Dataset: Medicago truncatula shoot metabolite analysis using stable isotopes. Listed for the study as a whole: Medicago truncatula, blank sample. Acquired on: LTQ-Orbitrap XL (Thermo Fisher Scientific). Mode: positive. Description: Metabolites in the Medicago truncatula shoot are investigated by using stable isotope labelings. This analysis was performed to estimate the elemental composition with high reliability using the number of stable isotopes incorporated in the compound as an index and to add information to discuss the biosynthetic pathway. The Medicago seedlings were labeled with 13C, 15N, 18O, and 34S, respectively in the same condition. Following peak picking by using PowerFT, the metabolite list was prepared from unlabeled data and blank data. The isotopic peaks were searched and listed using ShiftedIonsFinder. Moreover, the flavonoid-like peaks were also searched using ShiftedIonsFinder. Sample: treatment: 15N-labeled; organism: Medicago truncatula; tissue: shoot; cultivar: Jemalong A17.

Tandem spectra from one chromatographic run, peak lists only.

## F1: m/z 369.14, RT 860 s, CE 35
strong (>30%): 351.03
medium (5-30%): 289.00 307.01 333.24
weak (<5%): 162.98 327.37

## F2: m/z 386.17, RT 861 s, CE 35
strong (>30%): 368.94
medium (5-30%): 350.99

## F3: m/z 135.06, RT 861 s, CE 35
strong (>30%): 89.10
medium (5-30%): 116.93
weak (<5%): 88.18 106.98

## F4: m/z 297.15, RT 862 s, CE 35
strong (>30%): 135.01
medium (5-30%): 117.03 210.95 265.74 277.09 278.62 279.28 287.82
weak (<5%): 197.09 224.80 251.18 274.40

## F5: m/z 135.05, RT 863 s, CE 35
strong (>30%): 88.95
medium (5-30%): 116.99
weak (<5%): 107.12

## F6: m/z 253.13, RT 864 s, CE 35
strong (>30%): 91.06 112.10 150.09 193.15 235.13 236.20
medium (5-30%): 149.35 163.19 175.16 181.07 182.11 192.23 194.18 195.24 197.25 199.04 207.03 209.12 210.19 211.19 212.10 217.12 223.04 224.13 225.15 230.08 237.38 244.13

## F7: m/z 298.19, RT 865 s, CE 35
strong (>30%): 135.10 252.36 253.09 280.22
medium (5-30%): 91.04 101.05 119.10 136.10 183.14 238.21 241.11 242.19 247.32 254.40 255.40 256.30 262.09 262.90 266.39 268.15 269.23 274.96 277.54 279.28 281.18 282.24 283.16 289.01

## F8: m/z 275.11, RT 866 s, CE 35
strong (>30%): 185.21 196.15 247.17 256.61 257.26 266.29
medium (5-30%): 117.17 140.91 189.23 197.14 201.31 202.98 211.31 212.93 215.03 217.26 228.77 229.78 231.02 233.08 234.29 246.08 251.90 258.14 259.08 260.15 261.24 275.30

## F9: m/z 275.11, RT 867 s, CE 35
strong (>30%): 196.26 257.17
medium (5-30%): 113.02 117.04 141.00 177.12 185.20 197.24 203.01 213.19 215.16 217.12 227.51 228.49 229.24 230.00 230.99 233.27 234.07 244.97 246.24 247.27 254.12 258.12 259.35 260.25 261.28 266.24

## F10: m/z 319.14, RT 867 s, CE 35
strong (>30%): 157.17 197.15 301.11 305.26
medium (5-30%): 205.16 215.27 230.58 243.15 256.90 259.15 261.36 267.92 269.16 273.17 275.15 276.21 277.12 289.24 291.36 295.48 296.20 303.50 306.33 307.24 308.31 309.44 310.49 319.42

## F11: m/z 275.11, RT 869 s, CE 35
strong (>30%): 196.19 257.15 266.29
medium (5-30%): 117.10 123.02 185.12 195.56 197.28 202.87 215.02 217.26 229.03 230.18 231.04 233.33 234.10 245.26 246.27 247.13 251.94 253.61 256.19 258.17 259.22 260.34 261.28 265.65 275.32

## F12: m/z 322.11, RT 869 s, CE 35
strong (>30%): 304.88
medium (5-30%): 142.98 287.04
weak (<5%): 251.06 268.96 309.17

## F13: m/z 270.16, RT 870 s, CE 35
strong (>30%): 252.21 253.12
medium (5-30%): 196.13 224.23 225.17 227.15 228.21 229.10 241.14 242.24 247.05 254.26 255.17 260.57 261.29 270.20
weak (<5%): 171.05 180.18 204.23 214.27 226.16 234.03 239.96 243.14 247.93 248.90

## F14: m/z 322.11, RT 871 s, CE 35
strong (>30%): 304.88
medium (5-30%): 143.09 286.89
weak (<5%): 218.18 250.79 268.92 303.13 305.92 309.21

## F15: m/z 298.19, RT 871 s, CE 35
strong (>30%): 252.14 253.17 280.21 288.94
medium (5-30%): 91.10 182.20 183.18 226.23 236.19 240.03 241.21 242.26 254.34 255.27 256.17 257.16 262.13 263.10 269.26 270.29 274.65 275.33 277.86 279.57 281.19 282.54 283.31 284.25

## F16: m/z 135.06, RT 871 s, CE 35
strong (>30%): 88.99
medium (5-30%): 116.94
weak (<5%): 107.02

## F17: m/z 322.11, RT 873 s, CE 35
strong (>30%): 304.86
medium (5-30%): 142.98 286.90 303.24
weak (<5%): 250.86 268.98 305.93

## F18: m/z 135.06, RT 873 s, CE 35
strong (>30%): 88.99
medium (5-30%): 117.00
weak (<5%): 88.16 107.03

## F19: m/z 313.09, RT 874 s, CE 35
strong (>30%): 203.10
weak (<5%): 295.26

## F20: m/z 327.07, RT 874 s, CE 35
strong (>30%): 147.09 165.12 185.08 281.20 283.26 309.22 317.96
medium (5-30%): 103.00 201.01 223.21 250.47 251.18 254.75 255.43 262.96 265.36 267.18 282.39 284.15 285.04 285.90 291.11 297.28 298.89 308.59 310.29 311.50 312.73

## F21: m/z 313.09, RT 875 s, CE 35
strong (>30%): 203.02

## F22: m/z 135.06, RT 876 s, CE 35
strong (>30%): 89.02
medium (5-30%): 117.03
weak (<5%): 88.17 107.11

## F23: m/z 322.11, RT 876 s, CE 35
strong (>30%): 304.84
medium (5-30%): 143.10 287.11
weak (<5%): 250.82 268.90 276.11

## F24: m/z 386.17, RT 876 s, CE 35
strong (>30%): 351.17 368.82
medium (5-30%): 293.27 333.22 350.51 367.96
weak (<5%): 340.22 341.20 367.15 377.09

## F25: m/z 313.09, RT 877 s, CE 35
strong (>30%): 203.10

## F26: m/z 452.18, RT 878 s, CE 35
strong (>30%): 207.19 237.19 267.13 272.90 302.89
medium (5-30%): 141.13 177.06 216.96 219.12 231.14 249.07 255.04 258.94 277.03 294.92 305.19 320.09 399.10 434.20
weak (<5%): 163.12 181.08 199.18 235.05 241.05 285.17 338.92 381.06

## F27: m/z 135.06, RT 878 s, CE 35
strong (>30%): 88.94
medium (5-30%): 116.96
weak (<5%): 107.11 126.61

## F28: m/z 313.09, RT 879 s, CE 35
strong (>30%): 203.05
weak (<5%): 295.18

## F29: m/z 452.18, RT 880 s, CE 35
strong (>30%): 237.19 267.13 273.07 303.08
medium (5-30%): 141.09 163.06 177.18 207.21 216.99 219.12 231.11 249.13 255.08 258.91 276.92 295.06 302.30 320.06 399.05 434.30
weak (<5%): 181.16 234.99 241.13 294.28 319.24 321.21 339.12 381.20

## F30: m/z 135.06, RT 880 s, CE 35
strong (>30%): 88.97
medium (5-30%): 117.01
weak (<5%): 88.19 107.15 126.58

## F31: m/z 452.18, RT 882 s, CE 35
strong (>30%): 237.14 267.15 272.94 302.90
medium (5-30%): 141.14 177.14 207.07 216.97 219.11 231.14 249.07 255.06 259.02 276.95 294.95 319.58 320.29 398.95 434.27
weak (<5%): 162.93 180.99 199.12 223.01 241.20 285.09 339.10 381.09 416.45

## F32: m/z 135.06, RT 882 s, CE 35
strong (>30%): 88.97
medium (5-30%): 116.94
weak (<5%): 107.02

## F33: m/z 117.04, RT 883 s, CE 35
strong (>30%): 98.95
medium (5-30%): 70.95 74.97 88.93
weak (<5%): 96.14 100.05 105.06

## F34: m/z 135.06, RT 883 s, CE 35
strong (>30%): 88.05 88.96
medium (5-30%): 107.08 115.96 117.07
weak (<5%): 87.25 90.04 114.63

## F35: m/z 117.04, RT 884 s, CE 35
strong (>30%): 98.97
medium (5-30%): 71.02 74.97 88.95
weak (<5%): 96.11 104.83

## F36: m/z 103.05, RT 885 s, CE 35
strong (>30%): 59.93 75.00 81.90 90.74
medium (5-30%): 84.98
weak (<5%): 57.02 86.05

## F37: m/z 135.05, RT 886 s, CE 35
strong (>30%): 88.01 89.10
medium (5-30%): 116.99
weak (<5%): 90.08 107.08 114.36 116.17 123.56

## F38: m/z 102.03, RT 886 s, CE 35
strong (>30%): 59.94 74.95 81.86 90.78
medium (5-30%): 84.98
weak (<5%): 57.01

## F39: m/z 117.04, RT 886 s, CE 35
strong (>30%): 98.98
medium (5-30%): 70.97 75.06 88.91 96.11 104.97
weak (<5%): 71.95

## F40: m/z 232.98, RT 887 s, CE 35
strong (>30%): 191.92 209.83
medium (5-30%): 174.17 187.13 195.00 215.03 218.07
weak (<5%): 153.04 177.14

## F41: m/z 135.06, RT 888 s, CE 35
strong (>30%): 87.98 88.99
medium (5-30%): 117.01
weak (<5%): 90.08 107.02 114.39 116.11

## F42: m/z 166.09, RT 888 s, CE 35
strong (>30%): 120.04
medium (5-30%): 149.06

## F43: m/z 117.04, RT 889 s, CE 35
strong (>30%): 98.97
medium (5-30%): 70.98 74.95 88.94
weak (<5%): 95.99 99.98

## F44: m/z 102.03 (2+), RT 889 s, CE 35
strong (>30%): 59.88 74.94 81.80 90.69
medium (5-30%): 84.96
weak (<5%): 57.06

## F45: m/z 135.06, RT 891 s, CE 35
strong (>30%): 88.99
medium (5-30%): 117.06
weak (<5%): 107.03

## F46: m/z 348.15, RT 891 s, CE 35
strong (>30%): 330.16
weak (<5%): 303.11

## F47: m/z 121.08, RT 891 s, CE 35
strong (>30%): 74.95 93.06 103.00
medium (5-30%): 79.03 100.27 109.17 121.19
weak (<5%): 88.96 91.06 105.13 111.71

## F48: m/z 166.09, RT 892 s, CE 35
strong (>30%): 120.04 121.08
medium (5-30%): 148.96

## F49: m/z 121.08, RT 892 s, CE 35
strong (>30%): 75.05 93.04 103.06
medium (5-30%): 78.97 121.08
weak (<5%): 91.02 94.03 100.33 105.11 109.28

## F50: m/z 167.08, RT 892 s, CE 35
strong (>30%): 122.07
medium (5-30%): 121.08 149.99

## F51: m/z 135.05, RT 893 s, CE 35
strong (>30%): 88.98
medium (5-30%): 117.04
weak (<5%): 88.18 107.10
